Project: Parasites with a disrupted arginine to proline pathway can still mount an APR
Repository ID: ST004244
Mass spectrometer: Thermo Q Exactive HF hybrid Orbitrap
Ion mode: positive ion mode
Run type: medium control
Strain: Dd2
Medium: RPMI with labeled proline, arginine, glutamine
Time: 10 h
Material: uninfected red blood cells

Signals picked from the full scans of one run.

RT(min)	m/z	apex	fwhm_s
7.89	74.096	3.6e6	1
7.89	181.962	3.3e6	1
7.89	510.355	3.9e6	4
7.89	106.050	1.7e6	2
7.89	158.922	1.3e6	6
7.89	102.128	7.5e5	1
7.89	532.337	6.1e5	4
7.90	181.962	2.7e6	2
7.90	242.925	3.4e6	4
7.90	165.988	2.0e6	3
7.90	196.170	2.0e6	1
7.90	150.112	1.9e6	2
7.90	106.951	1.4e6	3
7.90	478.835	7.4e5	8
7.90	317.936	6.4e5	4
7.90	333.910	5.9e5	4
7.90	150.014	4.6e5	4
7.91	208.884	1.4e6	3
7.92	242.925	3.8e6	2
7.92	196.878	2.8e6	2
7.92	106.050	1.2e6	2
7.92	90.977	1.2e6	2
7.92	102.128	8.4e5	2
7.92	394.873	7.3e5	10
7.92	164.128	7.2e5	3
7.93	165.988	1.5e6	2
7.93	196.170	2.1e6	2
7.93	150.112	1.7e6	2
7.94	124.087	6.6e5	3
7.94	198.185	2.8e6	2
7.94	174.896	1.4e6	3
7.94	90.977	1.3e6	3
7.94	106.951	1.2e6	2
7.95	102.128	9.2e5	2
7.95	187.225	1.0e6	3
7.95	130.159	4.9e5	6
7.95	518.321	1.3e6	4
7.95	207.998	7.0e5	1
7.96	198.185	3.0e6	2
7.96	196.170	2.2e6	2
7.96	180.904	1.4e6	3
7.96	142.948	7.9e5	1
7.96	158.027	1.2e6	3
7.98	206.886	1.8e6	2
7.98	90.977	1.4e6	6
7.98	226.951	8.1e5	11
7.98	207.998	5.6e5	2
7.99	242.925	3.1e6	6
7.99	148.060	2.5e6	3
7.99	196.878	2.0e6	5
7.99	180.904	1.4e6	3
7.99	142.948	8.4e5	2
7.99	124.087	7.5e5	1
7.99	102.128	9.3e5	12
7.99	144.982	6.0e5	11
7.99	165.967	4.8e5	1
8.00	164.930	4.2e5	3
8.01	158.027	1.6e6	3
8.01	141.000	6.2e5	5
8.02	100.076	2.6e6	3
8.02	196.170	2.4e6	1
8.02	190.912	1.9e6	1
8.02	180.904	1.3e6	4
8.02	206.886	1.3e6	1
8.02	124.087	8.6e5	2
8.02	149.993	6.9e5	2
8.02	198.185	3.3e6	3
8.02	90.055	1.5e6	2
8.02	158.027	1.1e6	1
8.02	165.967	9.9e5	3
8.02	142.948	7.8e5	3
8.02	134.019	4.5e5	4
8.03	84.911	5.3e5	2
8.04	90.055	1.3e6	3
8.04	158.922	8.0e5	4
8.05	124.923	1.3e6	2
8.05	141.000	5.7e5	2
8.05	148.060	2.4e6	2
8.05	84.911	8.6e5	2
8.05	142.948	7.6e5	3
8.05	174.896	6.5e5	3
8.05	130.159	5.3e5	7
8.06	120.102	9.5e5	2
8.06	90.091	6.8e5	3
8.06	384.394	4.7e5	5
8.06	148.097	6.8e5	3
8.07	118.065	5.0e5	16
8.08	100.076	2.7e6	3
8.08	120.102	1.1e6	3
8.08	308.090	9.3e5	4
8.08	124.923	6.8e5	2
8.08	520.316	5.1e5	3
8.09	398.978	1.1e6	3
8.09	450.992	8.2e5	4
8.09	482.360	5.6e5	4
8.09	383.004	2.3e6	5
8.09	192.003	7.1e5	3
8.09	435.018	5.5e5	4
8.09	466.966	4.5e5	3
8.09	367.030	2.1e6	4
